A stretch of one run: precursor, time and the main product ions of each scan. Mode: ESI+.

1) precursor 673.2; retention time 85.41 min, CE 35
212.1 15
293.8 20
316.9 9
331.0 11
358.1 16
388.3 10
400.1 13
403.5 15
413.4 25
421.3 9
427.4 12
470.0 18
478.4 12
481.2 44
495.3 32
497.4 27
502.2 21
504.4 16
529.3 23
541.5 11
543.2 9
566.9 23
568.1 17
578.2 17
584.1 16
591.3 9
599.3 14
607.1 20
615.6 22
627.4 45
636.2 21
636.9 13
649.6 14
655.0 100
659.2 26
669.7 12

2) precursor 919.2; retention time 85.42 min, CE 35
287.0 100
288.1 26
581.4 1
625.0 1
681.4 2
781.2 1

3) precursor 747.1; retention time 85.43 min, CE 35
287.9 39
299.0 19
300.2 26
327.5 38
336.6 53
403.2 23
408.0 36
409.3 34
413.4 13
432.1 27
451.4 33
495.2 33
499.9 14
515.7 35
541.5 16
547.2 16
555.5 40
567.2 20
575.5 14
595.2 17
610.9 32
647.7 17
656.4 36
657.3 18
659.5 17
668.6 21
675.4 16
684.6 25
685.7 51
700.4 63
710.2 24
711.6 41
712.3 25
719.6 31
728.3 34
729.4 100

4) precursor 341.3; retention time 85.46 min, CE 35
107.0 2
108.9 2
120.9 5
123.0 2
135.1 5
143.0 1
146.9 1
149.0 2
151.1 1
157.0 2
159.0 1
161.0 1
163.0 2
169.1 2
173.0 2
183.0 2
187.0 2
205.1 1
217.1 1
223.2 1
231.1 6
243.0 1
245.1 4
247.3 9
271.2 1
295.2 1
299.3 2
305.2 4
323.2 100

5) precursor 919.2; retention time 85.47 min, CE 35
287.0 100
288.0 22
581.3 2

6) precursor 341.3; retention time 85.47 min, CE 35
109.0 2
123.0 3
135.0 2
160.3 1
161.7 2
172.0 1
175.0 3
186.1 4
188.0 2
193.1 3
199.9 2
205.0 8
219.1 3
231.1 2
233.0 4
240.2 1
241.9 1
243.1 6
244.1 3
245.1 4
247.2 5
249.2 2
255.2 2
256.2 2
268.9 2
272.2 3
273.3 2
274.5 1
283.1 1
284.3 19
298.4 1
301.1 2
302.2 2
307.2 8
325.2 100
326.4 10

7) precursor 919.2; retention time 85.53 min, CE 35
287.0 100
288.0 31
582.2 2
626.2 2
789.4 1
871.5 1
901.7 3

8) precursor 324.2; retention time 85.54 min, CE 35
212.0 3
268.2 100
306.1 3

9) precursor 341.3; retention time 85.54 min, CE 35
109.0 3
111.0 1
123.0 2
134.0 1
135.0 2
136.9 3
148.1 2
151.1 2
172.0 2
173.2 2
175.0 1
185.0 2
186.1 4
187.4 3
193.1 3
199.9 2
201.0 1
205.1 8
228.1 2
229.2 2
233.1 3
243.0 7
244.2 3
245.2 2
247.2 4
249.2 2
255.2 1
272.2 2
273.1 2
281.3 2
284.2 12
287.3 2
298.3 2
307.2 8
325.2 100
326.2 9

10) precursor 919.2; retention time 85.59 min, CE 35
287.1 100

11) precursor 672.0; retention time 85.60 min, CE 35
302.2 21
307.1 15
309.3 30
325.4 19
361.1 10
382.3 10
386.1 11
389.3 18
409.4 11
444.6 27
467.1 15
478.1 11
482.7 16
487.4 11
499.0 23
503.7 11
512.1 20
525.4 16
539.2 11
545.7 25
567.2 17
571.0 12
578.8 12
580.4 26
592.0 15
593.4 23
626.0 14
627.5 17
634.9 22
635.9 24
643.1 33
646.3 14
652.8 100
653.7 34
654.7 20
671.9 18

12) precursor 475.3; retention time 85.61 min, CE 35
167.3 1
197.1 1
227.2 1
255.2 1
299.2 2
312.2 2
343.2 2
344.8 3
349.1 3
354.7 3
355.3 2
363.1 36
385.0 1
387.0 4
401.2 4
411.0 1
417.6 1
419.2 100
428.9 3
431.1 1
441.2 2
447.6 4
457.2 9
458.2 1
459.3 2

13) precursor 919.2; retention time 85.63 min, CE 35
287.0 100
581.2 2

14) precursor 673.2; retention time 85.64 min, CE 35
211.1 25
220.7 20
229.1 22
280.3 43
297.2 20
305.5 20
317.2 34
343.3 22
352.2 49
353.4 66
361.2 31
382.2 20
384.4 19
408.2 36
410.3 30
451.3 18
452.2 32
459.3 24
465.3 21
475.2 20
481.1 16
489.2 20
493.2 20
558.9 19
583.3 43
597.1 19
599.5 18
609.5 20
611.2 18
615.6 20
626.8 18
635.8 32
652.8 36
654.6 73
655.3 100
673.0 58

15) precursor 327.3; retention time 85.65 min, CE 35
100.9 1
109.0 2
111.0 2
112.0 2
116.9 2
123.1 1
124.7 1
128.9 3
137.1 1
141.8 2
142.9 2
143.8 1
155.1 2
158.1 1
170.1 2
173.2 1
174.0 1
200.3 2
212.9 3
214.0 3
226.2 2
227.1 2
228.2 3
239.8 2
241.0 1
249.4 2
250.2 7
265.9 1
268.1 3
282.2 11
284.0 1
292.3 7
297.1 1
300.2 2
310.2 100
311.0 4

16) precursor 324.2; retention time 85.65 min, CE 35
212.2 2
268.1 100
306.2 2

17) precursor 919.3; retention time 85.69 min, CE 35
269.2 2
287.1 100
581.1 2

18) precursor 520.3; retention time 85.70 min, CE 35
184.0 47
345.2 1
484.1 1
502.3 100

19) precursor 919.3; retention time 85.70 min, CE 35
287.1 100
288.1 21
293.0 1
582.2 3
625.2 2
743.5 1
901.6 1

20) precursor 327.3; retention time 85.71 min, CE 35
97.2 2
108.8 2
110.9 2
111.9 1
129.0 1
130.0 4
140.9 2
142.0 2
142.9 1
144.0 2
145.0 1
155.1 2
158.0 1
186.3 2
213.1 2
214.0 4
218.2 2
226.1 1
227.1 3
228.2 4
240.2 2
242.3 1
249.1 4
250.2 7
268.3 2
271.9 2
282.2 5
283.2 3
287.2 1
292.4 5
293.1 1
297.1 2
300.2 2
310.2 100
311.0 2
318.6 1

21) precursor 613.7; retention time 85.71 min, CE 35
191.0 21
237.1 25
271.2 14
281.1 16
282.3 25
293.3 24
307.5 24
313.3 23
319.0 14
322.1 16
334.4 27
361.4 23
409.4 43
435.2 13
436.2 17
451.2 59
455.6 17
467.1 67
478.5 19
492.8 36
496.9 15
501.4 17
508.3 25
535.4 18
550.2 23
555.5 34
556.1 22
567.2 43
568.2 19
569.5 18
577.5 20
583.6 25
588.6 20
589.9 27
595.3 100
596.3 34

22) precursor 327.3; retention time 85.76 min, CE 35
95.0 1
109.0 1
110.9 1
128.8 2
130.0 2
132.0 1
137.0 1
142.7 3
143.9 2
144.9 1
153.9 1
155.0 1
156.0 3
158.1 1
166.1 1
199.0 1
200.0 2
213.0 2
214.2 4
222.3 2
227.0 2
228.0 5
239.1 1
243.3 1
249.3 2
250.3 9
268.3 1
272.1 2
273.1 1
279.1 1
282.2 7
292.2 4
297.0 2
300.3 1
310.2 100
310.8 4

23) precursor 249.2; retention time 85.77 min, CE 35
94.8 1
100.8 5
108.8 4
111.0 3
114.8 34
117.0 13
123.2 1
132.9 2
135.0 2
136.9 1
149.0 2
151.1 1
153.0 1
157.0 1
171.4 1
172.9 100
174.9 10
178.9 1
187.2 2
189.0 4
190.3 4
193.2 3
202.2 1
203.1 2
205.2 1
207.0 4
208.0 1
217.2 1
221.1 8
222.1 1
231.1 26
232.1 2
240.5 3

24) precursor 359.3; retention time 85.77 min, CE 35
106.7 2
113.0 1
120.9 3
135.1 2
150.9 3
156.9 3
173.0 1
177.1 1
187.1 2
193.8 2
200.8 1
205.0 2
218.2 1
219.9 2
227.0 3
232.2 1
233.2 2
247.3 8
251.2 24
255.1 1
262.4 2
265.3 16
271.2 5
285.1 2
290.3 3
291.2 3
300.3 1
314.2 2
315.0 1
316.4 1
317.2 2
323.2 4
331.4 2
333.2 1
341.2 100
342.1 9

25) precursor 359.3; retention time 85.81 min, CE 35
109.1 1
120.8 2
123.1 2
135.0 3
150.8 1
159.2 2
174.9 1
176.9 2
197.3 3
210.7 2
217.0 1
227.1 1
237.9 2
247.3 5
250.6 2
251.3 18
253.0 1
265.2 7
269.2 2
271.2 4
274.9 1
285.0 3
291.4 3
302.1 2
310.1 1
311.0 6
313.1 3
315.3 3
318.0 4
323.2 6
327.3 1
331.2 1
335.8 1
339.6 1
341.2 100
342.2 3

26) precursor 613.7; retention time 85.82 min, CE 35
257.2 8
281.3 12
307.4 17
319.0 8
335.3 12
338.9 15
341.1 13
343.0 12
351.0 11
366.1 9
383.0 9
387.9 14
394.9 13
397.5 13
404.8 11
427.1 9
429.3 19
431.0 9
439.3 28
451.5 9
455.2 18
474.5 12
477.1 11
497.2 11
499.1 9
510.3 14
523.2 12
524.9 14
527.1 10
542.3 10
567.1 100
572.1 22
576.9 10
582.5 11
595.4 81
596.1 25

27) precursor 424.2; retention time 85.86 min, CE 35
191.9 1
206.8 2
219.0 2
234.9 1
237.4 1
246.9 1
252.1 2
261.1 3
263.1 2
265.2 2
273.3 1
289.1 2
306.9 100
343.6 2
347.4 1
364.4 3
378.0 3
383.1 2
387.4 2
405.2 6
406.3 11
407.2 2
410.1 4

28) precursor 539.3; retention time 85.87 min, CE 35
198.8 48
203.0 90
204.1 19
218.1 9
220.1 10
227.2 36
239.0 12
240.3 27
249.2 22
259.1 76
281.5 46
282.4 12
295.2 39
306.7 10
325.2 19
335.3 12
377.5 20
401.2 28
411.7 10
424.1 14
425.5 37
447.0 11
465.3 10
474.8 43
479.3 100
492.4 10
493.1 11
494.3 13
495.2 14
495.8 19
503.6 39
507.5 10
517.6 15
519.2 14
520.9 69
521.5 53

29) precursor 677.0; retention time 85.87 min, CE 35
259.2 12
328.5 24
357.0 23
398.3 17
402.5 20
405.6 16
413.5 7
423.2 7
433.5 25
440.9 20
470.9 10
500.4 9
501.3 11
525.1 10
539.3 41
542.6 30
545.3 26
557.5 16
558.4 14
564.5 20
572.9 36
575.6 18
589.4 22
601.4 8
602.6 8
605.7 8
614.4 12
617.6 21
621.4 12
630.3 8
632.9 22
641.0 53
641.7 32
645.1 15
658.5 100
659.3 19

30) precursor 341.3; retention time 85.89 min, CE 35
107.0 2
108.9 2
121.0 5
133.0 1
135.0 7
143.0 3
147.0 1
149.1 4
154.9 1
156.9 2
158.9 1
160.9 1
169.0 1
171.0 1
173.0 3
183.0 2
187.1 3
205.2 2
231.1 5
245.1 4
247.3 9
281.2 1
295.3 1
299.2 2
305.3 4
323.2 100
341.2 1

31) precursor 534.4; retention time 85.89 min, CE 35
151.1 6
160.9 7
197.0 22
206.3 11
238.2 16
252.1 32
254.8 16
262.0 11
263.2 7
271.0 7
283.2 22
284.4 6
296.4 13
335.0 15
337.1 33
355.3 34
365.1 26
372.3 18
377.4 11
378.3 10
418.5 13
426.4 44
439.0 17
443.4 15
472.0 6
474.3 11
476.5 21
488.0 7
498.5 6
499.2 6
501.5 9
502.6 16
515.6 18
516.4 100
520.3 11
522.9 12

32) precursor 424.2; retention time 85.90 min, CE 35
217.1 1
218.8 1
221.1 1
233.0 1
235.1 2
261.1 5
263.3 3
269.2 2
271.4 1
293.1 1
296.1 2
307.0 100
340.1 1
346.5 2
363.2 1
364.2 2
366.1 2
378.6 2
383.1 2
395.2 1
396.3 2
405.4 3
406.2 6
407.3 5
408.7 2
414.7 1

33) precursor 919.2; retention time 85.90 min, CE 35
287.1 100
288.1 38
533.4 1
624.9 1
634.4 1

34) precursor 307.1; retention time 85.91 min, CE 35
127.0 1
162.8 1
164.9 2
166.9 1
175.1 2
178.9 4
191.1 6
203.0 3
205.1 1
207.0 9
209.0 10
214.9 2
217.0 1
219.1 32
221.0 2
223.1 2
225.0 1
233.0 53
235.1 29
243.2 4
245.1 10
247.1 32
249.1 4
251.0 7
261.1 100
263.0 23
263.6 1
265.0 6
266.1 2
270.7 5
271.3 6
278.1 2
279.0 9
288.4 6
289.1 71
298.0 2

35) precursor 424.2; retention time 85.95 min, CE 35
211.3 1
219.4 2
233.1 4
235.0 4
247.1 2
261.0 6
263.1 4
271.0 1
289.1 4
295.7 2
296.3 2
306.9 100
310.3 1
334.4 1
363.3 1
364.2 2
365.2 1
378.2 4
380.1 2
405.3 3
406.3 7
407.2 1

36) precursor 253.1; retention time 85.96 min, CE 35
94.8 3
102.9 3
104.9 2
109.1 6
119.2 3
123.0 4
126.9 4
128.9 13
133.1 4
141.0 4
150.9 100
151.9 8
153.4 5
154.9 4
160.9 3
165.0 5
167.2 3
169.0 3
170.8 4
175.0 3
177.1 3
179.0 11
183.0 3
185.1 4
193.1 12
195.1 7
197.0 7
207.0 5
210.9 7
217.0 12
223.0 5
225.0 26
235.1 59
238.1 18
239.1 3
253.0 65

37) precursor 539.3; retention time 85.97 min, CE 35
192.9 11
203.1 90
205.3 11
221.3 16
237.4 38
249.5 13
253.4 15
255.3 17
259.2 69
260.2 17
265.2 13
267.0 21
274.8 11
282.5 16
286.9 13
297.0 13
306.8 25
309.2 21
311.2 14
319.1 29
323.3 15
339.6 12
357.3 35
363.3 14
366.0 22
377.5 48
379.3 17
381.3 13
432.4 46
455.2 26
456.3 34
481.3 28
494.2 11
520.9 95
521.9 100
522.6 45

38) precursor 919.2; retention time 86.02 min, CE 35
287.1 100
288.1 28
624.9 1
787.4 1
883.1 1
890.4 2
901.4 1
919.2 1

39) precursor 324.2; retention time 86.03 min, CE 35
212.0 3
268.2 100
306.2 1

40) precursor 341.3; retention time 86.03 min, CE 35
108.9 2
111.0 2
123.0 3
151.1 1
157.0 1
221.0 1
233.1 2
247.2 3
249.2 2
273.2 1
284.5 2
297.3 1
301.3 2
307.3 8
325.2 100
326.1 3

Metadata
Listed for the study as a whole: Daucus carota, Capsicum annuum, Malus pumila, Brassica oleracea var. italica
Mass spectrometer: LTQ-FT (Thermo Fisher Scientific)
Sample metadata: tissue: root; isolate: KDRI2022_SE62_KP004; organism: Daucus carota
Project: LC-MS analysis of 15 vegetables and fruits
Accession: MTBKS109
